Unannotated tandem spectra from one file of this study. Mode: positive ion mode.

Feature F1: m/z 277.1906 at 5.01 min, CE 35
strong (>30%): 84.081 149.023
medium (5-30%): 57.071 277.192

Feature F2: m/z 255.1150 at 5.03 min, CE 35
strong (>30%): 112.113 127.013 183.041 253.118 255.116
medium (5-30%): 70.066 84.961 113.117 140.994 155.044

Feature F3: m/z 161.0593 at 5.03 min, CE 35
strong (>30%): 161.060
medium (5-30%): 72.082 118.043 146.036
weak (<5%): 84.961

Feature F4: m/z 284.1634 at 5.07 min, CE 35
strong (>30%): 284.162

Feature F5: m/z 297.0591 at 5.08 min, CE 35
strong (>30%): 232.928 297.060
medium (5-30%): 84.961 85.078 87.093 113.108 132.057 171.026 250.939 257.112

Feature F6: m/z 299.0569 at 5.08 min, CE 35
strong (>30%): 132.057 297.060 299.058
medium (5-30%): 85.077 89.061 113.109 171.028 257.113

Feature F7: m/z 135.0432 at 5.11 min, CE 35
strong (>30%): 91.055 135.044
medium (5-30%): 59.050 71.030 72.029 73.066 80.036 95.050 125.061

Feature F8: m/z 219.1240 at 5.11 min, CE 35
strong (>30%): 84.081 219.126
medium (5-30%): 90.977 155.072 217.105

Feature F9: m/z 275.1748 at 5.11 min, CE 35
strong (>30%): 58.066 188.107
medium (5-30%): 230.118 275.175

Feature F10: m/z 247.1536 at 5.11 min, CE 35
strong (>30%): 59.050 84.960 143.999

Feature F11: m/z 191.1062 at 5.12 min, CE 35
strong (>30%): 121.065 128.019 191.106
medium (5-30%): 59.050 86.993 100.025 110.009 122.068 129.020 146.030

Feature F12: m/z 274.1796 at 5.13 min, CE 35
strong (>30%): 126.128 133.066 203.107 274.180
medium (5-30%): 114.129 127.133 147.045 175.114

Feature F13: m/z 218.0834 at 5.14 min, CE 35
strong (>30%): 111.045 155.072 172.115 173.083 193.065 195.065 207.084 209.080 218.086

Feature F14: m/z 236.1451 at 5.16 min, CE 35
strong (>30%): 178.102
medium (5-30%): 109.045 123.024 136.056 179.086 196.113 220.149

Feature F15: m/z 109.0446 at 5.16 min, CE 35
strong (>30%): 109.045
weak (<5%): 83.031

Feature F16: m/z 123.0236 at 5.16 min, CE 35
strong (>30%): 88.024 123.026
medium (5-30%): 56.966 79.019 83.031 83.062 106.066 113.041

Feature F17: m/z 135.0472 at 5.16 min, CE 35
strong (>30%): 109.045 135.048
medium (5-30%): 123.037

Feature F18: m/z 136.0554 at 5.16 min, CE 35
strong (>30%): 136.056
medium (5-30%): 109.045
weak (<5%): 71.030 91.055 110.049 123.037 134.098

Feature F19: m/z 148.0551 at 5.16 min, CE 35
strong (>30%): 109.045 123.965 148.056
medium (5-30%): 64.928 73.065 105.954
weak (<5%): 59.050 121.030

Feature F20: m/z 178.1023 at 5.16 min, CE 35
strong (>30%): 136.056 178.103
medium (5-30%): 56.966 59.050 73.030 97.992 109.045 116.002 178.105
weak (<5%): 149.025

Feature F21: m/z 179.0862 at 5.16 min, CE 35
strong (>30%): 109.045 136.056
medium (5-30%): 56.966 110.050 135.049 137.059 179.089
weak (<5%): 123.025 137.041

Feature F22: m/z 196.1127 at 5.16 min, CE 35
strong (>30%): 109.045 136.056 178.103
medium (5-30%): 123.024 130.019 135.048 137.059 179.089 179.108 196.114

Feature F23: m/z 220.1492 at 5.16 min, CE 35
strong (>30%): 136.056 178.103 220.150
medium (5-30%): 87.045 179.106
weak (<5%): 109.045 137.060

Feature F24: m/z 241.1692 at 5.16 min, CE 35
strong (>30%): 179.106 239.164
medium (5-30%): 109.045 110.049 136.056 137.059 178.103 180.090 180.109 221.153

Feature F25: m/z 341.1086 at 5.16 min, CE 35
strong (>30%): 178.103 236.145 316.077 318.097
medium (5-30%): 123.026 136.056 237.148 254.004 317.080 320.091

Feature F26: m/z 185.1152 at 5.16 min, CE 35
strong (>30%): 84.960
medium (5-30%): 102.971 113.964 120.982 121.966 125.987 143.997 143.999 167.109 185.116

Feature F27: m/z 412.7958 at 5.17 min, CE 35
strong (>30%): 100.113 182.154 182.157 210.149 210.152 326.285 404.293 412.797
medium (5-30%): 128.072 141.116

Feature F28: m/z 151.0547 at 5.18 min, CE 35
strong (>30%): 89.060 100.025 109.045 128.019
medium (5-30%): 82.014 86.994 105.005 118.037 129.022 146.030

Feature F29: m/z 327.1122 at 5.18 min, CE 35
strong (>30%): 98.985
medium (5-30%): 174.993 222.149 269.047 271.064 286.087 288.085 302.081 304.098 306.096

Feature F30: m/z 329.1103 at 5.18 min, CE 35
strong (>30%): 98.985
medium (5-30%): 90.978 174.995 273.064 288.090 304.099 306.094
weak (<5%): 222.152

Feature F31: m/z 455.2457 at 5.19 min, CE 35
strong (>30%): 185.041 269.109 313.105 399.185 413.276

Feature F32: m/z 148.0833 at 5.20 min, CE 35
strong (>30%): 123.965
medium (5-30%): 64.928 91.055 105.954
weak (<5%): 148.084

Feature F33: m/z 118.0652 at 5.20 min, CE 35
strong (>30%): 95.051 118.067
medium (5-30%): 105.047
weak (<5%): 53.040 72.046 77.040 91.056 100.113

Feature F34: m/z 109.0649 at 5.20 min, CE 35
strong (>30%): 109.065
medium (5-30%): 94.042 95.050 105.046
weak (<5%): 79.055 81.071 91.056 107.051

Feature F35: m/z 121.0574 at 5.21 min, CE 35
strong (>30%): 91.055
medium (5-30%): 78.048 92.059 95.050 105.045 106.043 109.066
weak (<5%): 65.040 93.071

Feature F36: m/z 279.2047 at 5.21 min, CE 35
strong (>30%): 88.076 89.079 121.065 122.068 189.127 190.131
medium (5-30%): 81.070 82.074 123.071 191.134

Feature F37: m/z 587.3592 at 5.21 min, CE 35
strong (>30%): 88.076 121.065 189.127
medium (5-30%): 81.071 122.068 190.131 276.196
weak (<5%): 89.080

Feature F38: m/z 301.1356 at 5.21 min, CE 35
strong (>30%): 185.041 215.051 301.135
medium (5-30%): 90.978

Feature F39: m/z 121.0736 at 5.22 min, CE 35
strong (>30%): 91.055
medium (5-30%): 78.048 92.059 95.051 105.046 106.043 119.061

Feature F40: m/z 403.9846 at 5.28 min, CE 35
strong (>30%): 72.082 126.128 253.994 255.996 403.986
medium (5-30%): 70.066 224.954 264.872 276.855 278.852

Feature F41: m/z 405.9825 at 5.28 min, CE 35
strong (>30%): 72.082 126.128 253.993 255.991 405.983
medium (5-30%): 84.082 226.953 264.869 278.847 403.988

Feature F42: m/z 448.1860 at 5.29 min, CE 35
strong (>30%): 72.082
medium (5-30%): 204.066
weak (<5%): 329.095

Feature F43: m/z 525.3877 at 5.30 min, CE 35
strong (>30%): 100.114 182.156 210.149
medium (5-30%): 111.045

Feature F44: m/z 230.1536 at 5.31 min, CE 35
strong (>30%): 145.065 230.154
medium (5-30%): 164.985

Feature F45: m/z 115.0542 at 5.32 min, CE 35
strong (>30%): 71.030 72.081 74.097
medium (5-30%): 69.071 70.066 96.082 98.097 113.072 113.109 115.056

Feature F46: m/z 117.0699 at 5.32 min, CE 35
strong (>30%): 72.082 74.097 100.113 117.070
medium (5-30%): 58.066 72.046 98.098 115.056

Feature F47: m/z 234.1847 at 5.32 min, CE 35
strong (>30%): 60.082 152.949 170.958 216.178 234.185
medium (5-30%): 101.061 157.103 173.083 175.114 217.111

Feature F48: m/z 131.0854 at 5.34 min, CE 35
strong (>30%): 72.046 88.076 89.061 90.977 91.056 129.104 131.086
medium (5-30%): 74.098 89.072

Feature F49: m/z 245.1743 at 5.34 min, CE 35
strong (>30%): 245.177
medium (5-30%): 70.066 91.056 100.113 115.041

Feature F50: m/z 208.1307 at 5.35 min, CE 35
strong (>30%): 84.960
medium (5-30%): 102.971 125.986 143.997
weak (<5%): 91.055 120.981 162.007

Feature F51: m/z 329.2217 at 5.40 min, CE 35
strong (>30%): 98.985
medium (5-30%): 90.978 140.143 174.992 176.992 258.149 329.222
weak (<5%): 174.094

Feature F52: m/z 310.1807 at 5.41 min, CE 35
strong (>30%): 98.098 123.024 126.093 206.097
medium (5-30%): 70.066

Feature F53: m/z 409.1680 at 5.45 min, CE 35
strong (>30%): 225.068
medium (5-30%): 226.072

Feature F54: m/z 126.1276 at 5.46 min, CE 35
strong (>30%): 84.961 124.089 126.128
medium (5-30%): 81.071 124.078

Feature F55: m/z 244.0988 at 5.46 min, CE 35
strong (>30%): 98.097 244.099
medium (5-30%): 70.066 115.040 153.012 166.020

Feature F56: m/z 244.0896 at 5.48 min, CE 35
strong (>30%): 244.090
medium (5-30%): 115.040 143.008

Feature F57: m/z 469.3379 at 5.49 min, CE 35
strong (>30%): 100.113 114.092 182.156 209.167 210.149 210.152 460.833 469.339

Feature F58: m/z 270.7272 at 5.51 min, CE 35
strong (>30%): 100.113 170.156 198.151 227.177

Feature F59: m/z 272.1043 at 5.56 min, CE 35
strong (>30%): 138.994 140.992
medium (5-30%): 58.066 139.999 208.957 240.082

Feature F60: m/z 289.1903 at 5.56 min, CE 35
strong (>30%): 72.082
medium (5-30%): 90.977 188.107 230.118 289.191
weak (<5%): 73.086 189.113 267.063

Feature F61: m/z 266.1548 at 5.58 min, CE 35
strong (>30%): 84.081
medium (5-30%): 85.085 98.985 266.155

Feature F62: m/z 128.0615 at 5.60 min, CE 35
strong (>30%): 128.062
medium (5-30%): 88.077

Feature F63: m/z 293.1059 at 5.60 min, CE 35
strong (>30%): 188.143 250.065 252.085 254.079 268.076 270.095
medium (5-30%): 189.147 251.068 253.084 272.089

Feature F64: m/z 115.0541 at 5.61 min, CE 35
strong (>30%): 115.054
medium (5-30%): 70.066 71.030 72.082 74.097 98.097
weak (<5%): 80.036 96.082 113.072 113.109

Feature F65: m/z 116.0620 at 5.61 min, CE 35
strong (>30%): 116.063
medium (5-30%): 71.030 74.098 91.055 100.113 114.093
weak (<5%): 80.036

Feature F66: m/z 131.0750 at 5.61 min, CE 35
strong (>30%): 91.055 116.062
medium (5-30%): 129.071

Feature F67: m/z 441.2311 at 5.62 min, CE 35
strong (>30%): 188.143 250.065 252.082 254.079 268.076 270.093
medium (5-30%): 251.068 253.084 271.095 272.089

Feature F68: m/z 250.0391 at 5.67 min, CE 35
strong (>30%): 59.050 84.960 217.990 219.986 233.016
medium (5-30%): 98.986 102.972 143.999 235.013 250.042

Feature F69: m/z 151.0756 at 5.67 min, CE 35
strong (>30%): 89.060 100.025 128.020 151.076
medium (5-30%): 86.993 105.004 110.010 118.036 129.022 146.032

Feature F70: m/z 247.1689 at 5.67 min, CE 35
strong (>30%): 91.055
medium (5-30%): 70.066 72.082 84.081 92.058 105.034 119.049 140.143 175.112
weak (<5%): 107.050

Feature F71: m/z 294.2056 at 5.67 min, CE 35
strong (>30%): 294.206
medium (5-30%): 90.978 193.089 252.164

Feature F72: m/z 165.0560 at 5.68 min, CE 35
strong (>30%): 84.960
medium (5-30%): 102.971 165.057
weak (<5%): 100.026 125.988 143.999

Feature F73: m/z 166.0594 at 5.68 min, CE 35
strong (>30%): 84.960
medium (5-30%): 102.971
weak (<5%): 125.988 143.998

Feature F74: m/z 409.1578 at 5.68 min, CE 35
strong (>30%): 276.196 304.191
medium (5-30%): 165.057 191.107 277.199 305.194 386.139 388.137
weak (<5%): 304.143 387.143

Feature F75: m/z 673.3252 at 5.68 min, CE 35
strong (>30%): 276.196 304.191
medium (5-30%): 151.075 165.055 191.107 277.199 305.194 386.139 673.327
weak (<5%): 388.137

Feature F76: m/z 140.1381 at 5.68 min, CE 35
strong (>30%): 56.966 59.061 95.086 97.066 98.986 138.093
medium (5-30%): 60.046 81.071

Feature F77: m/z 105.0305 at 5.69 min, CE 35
strong (>30%): 64.017 103.132

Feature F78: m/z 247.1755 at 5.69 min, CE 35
strong (>30%): 91.055
medium (5-30%): 70.066 72.082 84.081 92.058 105.034 119.049 140.143 175.112
weak (<5%): 107.050

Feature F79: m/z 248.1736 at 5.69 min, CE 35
strong (>30%): 91.055 246.185
medium (5-30%): 70.066 92.059 105.034 119.050 140.143 175.112 246.161
weak (<5%): 72.082

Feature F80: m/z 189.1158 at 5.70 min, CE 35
strong (>30%): 84.081 189.115
medium (5-30%): 149.023 164.983 166.981
weak (<5%): 59.050 153.093 187.096

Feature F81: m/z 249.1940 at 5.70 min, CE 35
strong (>30%): 247.188
medium (5-30%): 70.066 91.055 92.058 141.147 176.115
weak (<5%): 105.034 106.037 120.053 140.143

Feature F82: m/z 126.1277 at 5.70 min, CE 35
strong (>30%): 84.960 124.087 126.129
medium (5-30%): 81.071 124.078

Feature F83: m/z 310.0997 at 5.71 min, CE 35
strong (>30%): 109.045 170.013 185.036 310.100
medium (5-30%): 187.036

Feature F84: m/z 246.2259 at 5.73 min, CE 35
strong (>30%): 91.055 140.143
medium (5-30%): 70.066 72.082 92.059 105.035 107.051 119.051 175.112 176.117

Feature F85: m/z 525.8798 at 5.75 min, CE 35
strong (>30%): 100.113 182.154 209.166 210.149 210.152 525.880
medium (5-30%): 128.072 182.157 516.885 525.884

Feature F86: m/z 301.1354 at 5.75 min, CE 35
strong (>30%): 185.041 301.136
medium (5-30%): 90.978 186.045 269.114

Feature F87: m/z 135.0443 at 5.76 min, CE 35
strong (>30%): 135.044
medium (5-30%): 71.030 79.056 80.035

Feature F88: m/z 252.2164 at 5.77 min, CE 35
strong (>30%): 59.050 84.961 98.986 101.061

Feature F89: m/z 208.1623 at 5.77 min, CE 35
strong (>30%): 84.960
medium (5-30%): 89.060 102.971 125.986 143.997

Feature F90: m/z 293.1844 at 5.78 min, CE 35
strong (>30%): 291.178
medium (5-30%): 135.044 136.048 140.143 141.147 149.023 150.027 189.091 190.094 220.105

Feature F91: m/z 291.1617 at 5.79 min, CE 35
strong (>30%): 135.044 140.143 149.023 189.091 219.101
medium (5-30%): 136.047 141.147 161.098 190.094 220.105

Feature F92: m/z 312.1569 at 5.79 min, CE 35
strong (>30%): 312.157

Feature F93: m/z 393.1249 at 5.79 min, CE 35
strong (>30%): 288.159
medium (5-30%): 149.025 260.165 289.163 370.108 372.105
weak (<5%): 288.129 393.124

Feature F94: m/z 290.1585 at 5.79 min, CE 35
strong (>30%): 135.044 140.143 149.023 189.091 219.102
medium (5-30%): 72.082 136.048 141.147 161.096 220.105

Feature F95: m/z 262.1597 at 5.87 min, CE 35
strong (>30%): 70.066 72.082 90.977 191.089 262.160
medium (5-30%): 101.061 109.046 123.026 163.057

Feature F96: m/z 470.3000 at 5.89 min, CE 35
strong (>30%): 84.081
medium (5-30%): 399.227 400.235 470.300

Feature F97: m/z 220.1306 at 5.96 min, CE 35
strong (>30%): 87.045 90.978 220.131 220.134
medium (5-30%): 59.050 84.961 111.970

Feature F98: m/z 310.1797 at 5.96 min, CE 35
strong (>30%): 158.098 186.130 292.175 310.180
medium (5-30%): 79.056 105.035 107.050 293.177

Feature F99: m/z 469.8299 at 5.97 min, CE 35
strong (>30%): 100.114 114.092 210.150

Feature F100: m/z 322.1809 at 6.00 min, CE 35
strong (>30%): 84.081 322.181
medium (5-30%): 123.026 191.090

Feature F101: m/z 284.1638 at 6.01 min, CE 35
strong (>30%): 84.081
medium (5-30%): 85.085 284.164

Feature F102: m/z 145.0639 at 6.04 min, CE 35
strong (>30%): 121.966 123.965
medium (5-30%): 62.930 64.928 103.956

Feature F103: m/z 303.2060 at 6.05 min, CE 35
strong (>30%): 86.097
medium (5-30%): 87.100 188.107 230.117 303.207
weak (<5%): 90.978 189.113

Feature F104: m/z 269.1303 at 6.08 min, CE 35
strong (>30%): 70.066 126.128 127.013 140.992 267.134 269.131
medium (5-30%): 72.082 98.985 125.015 197.054

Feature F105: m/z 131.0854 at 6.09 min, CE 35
strong (>30%): 131.086
medium (5-30%): 72.046 88.076 89.061 89.072 90.977 91.055 116.064 129.071 129.104

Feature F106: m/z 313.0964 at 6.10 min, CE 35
strong (>30%): 208.133 275.061 290.082 292.084
medium (5-30%): 90.978

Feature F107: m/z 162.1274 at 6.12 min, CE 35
strong (>30%): 100.025 118.035 162.130
medium (5-30%): 57.071 72.082 82.015 89.061 120.082

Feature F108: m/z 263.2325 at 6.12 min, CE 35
strong (>30%): 90.978 101.061 186.151
medium (5-30%): 223.096

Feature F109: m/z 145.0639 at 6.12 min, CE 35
strong (>30%): 121.966 123.965
medium (5-30%): 62.930 64.928 103.957
weak (<5%): 105.955

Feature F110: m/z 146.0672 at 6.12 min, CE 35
strong (>30%): 121.966 123.965
medium (5-30%): 62.930 64.928 103.957 146.070
weak (<5%): 105.955 115.056

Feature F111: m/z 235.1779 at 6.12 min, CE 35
strong (>30%): 186.123 215.162 233.173
medium (5-30%): 132.089 160.120 185.120 187.131 188.115 216.166
weak (<5%): 171.099

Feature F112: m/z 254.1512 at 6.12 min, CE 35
strong (>30%): 254.151
weak (<5%): 89.061 132.904

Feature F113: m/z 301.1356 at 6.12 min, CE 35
strong (>30%): 185.041
medium (5-30%): 90.977 186.047 269.110

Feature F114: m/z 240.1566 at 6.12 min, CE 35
strong (>30%): 58.066 240.157
medium (5-30%): 81.071 98.098 109.045 136.056 178.105 179.109 238.099 238.160

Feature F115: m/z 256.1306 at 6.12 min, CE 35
strong (>30%): 84.961 95.087 132.904

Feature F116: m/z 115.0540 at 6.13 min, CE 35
strong (>30%): 71.030 115.055
medium (5-30%): 72.029 74.098 80.035
weak (<5%): 69.071 96.082

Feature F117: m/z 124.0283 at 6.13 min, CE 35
strong (>30%): 122.097

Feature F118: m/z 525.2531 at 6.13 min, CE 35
strong (>30%): 294.092 310.086 312.106 525.254
medium (5-30%): 145.101 186.128 230.154 296.092 311.089 314.100
